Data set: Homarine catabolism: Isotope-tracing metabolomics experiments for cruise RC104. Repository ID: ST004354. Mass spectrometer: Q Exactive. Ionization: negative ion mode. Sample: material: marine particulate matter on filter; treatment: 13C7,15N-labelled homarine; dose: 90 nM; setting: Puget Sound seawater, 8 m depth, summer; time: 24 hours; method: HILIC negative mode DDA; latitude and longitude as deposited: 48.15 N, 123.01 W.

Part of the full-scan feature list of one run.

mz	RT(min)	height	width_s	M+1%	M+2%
228.932	8.76	3.7e4	43	-	-
235.953	8.76	3.3e4	44	-	-
101.023	8.76	3.0e4	24	-	-
172.957	8.79	7.2e4	47	-	-
178.815	8.79	5.6e4	11	-	-
121.028	8.79	2.2e4	8	-	-
227.201	8.79	1.6e4	12	-	-
172.023	8.81	6.2e4	15	-	-
206.046	8.81	3.2e4	43	-	-
133.014	8.81	2.3e4	18	-	-
106.980	8.83	4.5e4	17	-	-
176.817	8.83	3.8e4	14	-	-
146.081	8.83	2.7e4	12	-	-
96.976	8.85	7.6e4	79	-	-
145.051	8.88	1.0e5	5	-	-
140.965	8.88	2.0e4	11	-	-
132.019	8.88	1.7e4	5	-	-
262.907	8.88	1.5e4	43	-	-
161.082	8.88	1.5e4	22	-	-
61.115	8.90	7.3e4	20	-	-
106.942	8.90	4.3e4	108	-	-
158.850	8.90	1.9e4	13	-	-
69.008	8.90	1.6e4	11	-	-
156.056	8.90	1.5e4	45	-	-
160.848	8.92	3.1e4	11	-	-
302.007	8.92	2.4e4	23	-	-
76.987	8.92	1.4e4	11	-	-
300.009	8.94	2.7e4	8	-	-
175.060	8.96	5.7e4	17	-	-
129.055	8.96	1.5e4	7	-	-
277.758	8.99	8.5e4	7	-	-
164.898	9.01	2.7e4	14	-	-
358.873	9.03	1.1e5	65	-	-
61.036	9.03	5.9e4	14	-	-
120.908	9.03	3.7e4	51	-	-
61.017	9.03	3.5e4	5	-	-
286.731	9.03	3.0e4	42	-	-
222.817	9.03	2.4e4	43	-	-
178.086	9.03	1.9e4	15	-	-
292.005	9.03	1.6e4	6	-	-
82.048	9.03	1.3e4	14	-	-
61.115	9.04	1.0e5	7	-	-
152.028	9.04	2.0e4	17	-	-
118.910	9.07	4.5e4	53	-	-
208.110	9.07	3.7e4	12	-	-
63.999	9.07	3.2e4	68	-	-
113.034	9.07	2.3e4	22	-	-
158.955	9.07	1.7e4	18	-	-
387.671	9.08	6.8e4	38	-	-
207.898	9.08	4.1e4	15	-	-
468.864	9.08	3.6e4	14	-	-
231.934	9.08	2.5e4	6	-	-
93.016	9.08	1.5e4	5	-	-
226.760	9.11	8.4e4	55	-	-
205.900	9.11	7.8e4	17	-	-
158.844	9.11	6.4e4	25	-	-
379.600	9.11	6.3e4	39	-	-
66.008	9.11	5.2e4	10	-	-
470.862	9.11	4.0e4	15	-	-
111.019	9.11	3.6e4	9	-	-
104.024	9.11	2.9e4	9	-	-
345.878	9.11	2.4e4	18	-	-
116.024	9.11	1.9e4	9	-	-
290.007	9.11	1.7e4	25	-	-
187.062	9.11	1.7e4	32	-	-
131.035	9.13	1.0e5	5	-	-
178.843	9.13	8.8e4	34	-	-
457.867	9.13	7.2e4	15	-	-
472.860	9.13	4.1e4	12	-	-
212.131	9.13	4.0e4	86	-	-
118.003	9.13	2.2e4	52	-	-
310.674	9.13	1.7e4	9	-	-
117.074	9.13	1.6e4	17	-	-
130.040	9.15	1.1e5	6	-	-
107.043	9.15	9.8e4	24	-	-
163.062	9.15	8.8e4	7	-	-
459.865	9.15	6.3e4	10	-	-
455.869	9.15	5.9e4	10	-	-
198.078	9.15	4.6e4	12	-	-
203.902	9.15	4.6e4	16	-	-
65.997	9.15	3.7e4	26	-	-
172.062	9.15	3.5e4	16	-	-
125.034	9.15	3.2e4	9	-	-
133.040	9.15	2.7e4	16	-	-
330.885	9.15	2.3e4	10	-	-
343.880	9.15	2.2e4	18	-	-
371.609	9.17	6.9e4	40	-	-
162.840	9.17	5.4e4	30	-	-
61.036	9.17	3.9e4	20	-	-
233.932	9.17	3.7e4	16	-	-
332.883	9.17	2.6e4	12	-	-
230.952	9.17	2.0e4	15	-	-
80.903	9.17	1.7e4	18	-	-
299.685	9.19	9.9e4	47	-	-
393.664	9.19	6.0e4	38	-	-
169.849	9.19	5.5e4	49	-	-
143.920	9.19	3.6e4	24	-	-
141.922	9.19	3.0e4	28	-	-
198.798	9.19	2.3e4	40	-	-
358.856	9.19	1.8e4	15	-	-
96.934	9.19	1.4e4	17	-	-
300.684	9.22	4.6e4	15	-	-
215.993	9.22	3.5e4	29	-	-
295.689	9.22	2.5e4	42	-	-
199.170	9.22	1.5e4	12	-	-
61.026	9.23	2.3e4	40	-	-
212.026	9.23	1.9e4	80	-	-
212.123	9.23	1.8e4	48	-	-
171.847	9.23	1.8e4	33	-	-
180.841	9.25	1.0e5	35	-	-
131.035	9.25	4.9e4	8	-	-
61.016	9.25	2.9e4	14	-	-
243.765	9.25	2.8e4	30	-	-
61.020	9.25	1.9e4	32	-	-
262.738	9.25	1.7e4	23	-	-
123.699	9.25	1.7e4	19	-	-
143.914	9.25	1.4e4	8	-	-
139.050	9.25	1.4e4	10	-	-
356.875	9.27	1.1e5	63	-	-
76.969	9.27	1.1e5	32	-	-
302.683	9.27	9.6e4	53	-	-
307.677	9.27	5.1e4	30	-	-
167.851	9.27	3.7e4	44	-	-
121.028	9.27	3.2e4	23	-	-
280.714	9.27	2.0e4	24	-	-
388.639	9.27	1.8e4	7	-	-
360.871	9.30	4.7e4	22	-	-
284.733	9.30	3.0e4	13	-	-
61.014	9.30	2.4e4	37	-	-
138.022	9.32	3.0e4	19	-	-
166.061	9.34	2.0e4	12	-	-
115.039	9.34	1.9e4	47	-	-
171.138	9.34	1.7e4	18	-	-
68.013	9.36	9.6e4	5	-	-
95.024	9.36	7.8e4	21	-	-
111.055	9.36	7.8e4	22	-	-
110.035	9.36	7.5e4	10	-	-
153.066	9.36	4.9e4	13	-	-
137.035	9.36	4.4e4	43	-	-
121.040	9.36	4.3e4	7	-	-
108.019	9.36	4.2e4	20	-	-
202.073	9.36	2.9e4	36	-	-
74.023	9.36	2.6e4	36	-	-
136.051	9.38	1.2e5	20	-	-
134.035	9.38	9.8e4	7	-	-
121.051	9.38	9.6e4	20	-	-
131.035	9.38	9.4e4	9	-	-
171.067	9.38	8.6e4	10	-	-
159.067	9.38	8.4e4	7	-	-
163.062	9.38	8.4e4	8	-	-
118.040	9.38	8.4e4	7	-	-
122.035	9.38	8.2e4	7	-	-
147.067	9.38	7.5e4	19	-	-
186.078	9.38	6.2e4	20	-	-
146.071	9.38	5.7e4	20	-	-
93.008	9.38	5.1e4	36	-	-
162.066	9.38	4.8e4	12	-	-
90.009	9.38	4.7e4	5	-	-
189.078	9.38	4.6e4	9	-	-
144.056	9.38	4.1e4	8	-	-
96.910	9.38	4.0e4	20	-	-
108.055	9.38	3.9e4	34	-	-
149.046	9.38	3.9e4	23	-	-
173.082	9.38	3.8e4	21	-	-
160.051	9.38	3.3e4	7	-	-
133.040	9.38	3.1e4	24	-	-
119.024	9.38	2.8e4	41	-	-
165.077	9.38	2.8e4	27	-	-
200.094	9.38	2.7e4	16	-	-
123.019	9.38	2.4e4	13	-	-
94.029	9.38	1.8e4	11	-	-
206.162	9.38	1.7e4	12	-	-
117.019	9.38	1.7e4	24	-	-
306.678	9.41	8.8e4	52	-	-
232.985	9.41	2.3e4	11	-	-
168.049	9.41	2.0e4	17	-	-
264.736	9.41	1.9e4	27	-	-
209.948	9.41	1.7e4	9	-	-
81.104	9.41	1.5e4	11	-	-
151.060	9.43	5.8e4	16	-	-
308.676	9.43	4.5e4	45	-	-
279.756	9.43	4.4e4	33	-	-
300.684	9.43	3.2e4	9	-	-
154.884	9.43	2.4e4	25	-	-
467.646	9.43	1.8e4	25	-	-
176.983	9.43	1.4e4	25	-	-
211.062	9.43	1.4e4	12	-	-
61.017	9.45	5.2e4	9	-	-
212.132	9.45	3.9e4	40	-	-
121.028	9.45	3.6e4	6	-	-
139.974	9.45	1.7e4	16	-	-
80.728	9.45	1.7e4	40	-	-
141.000	9.47	8.0e4	51	-	-
212.018	9.47	4.5e4	42	-	-
80.902	9.47	2.3e4	47	-	-
230.987	9.47	1.9e4	11	-	-
184.007	9.47	1.8e4	15	-	-
151.050	9.47	1.5e4	15	-	-
61.036	9.49	5.8e4	29	-	-
162.900	9.49	2.5e4	45	-	-
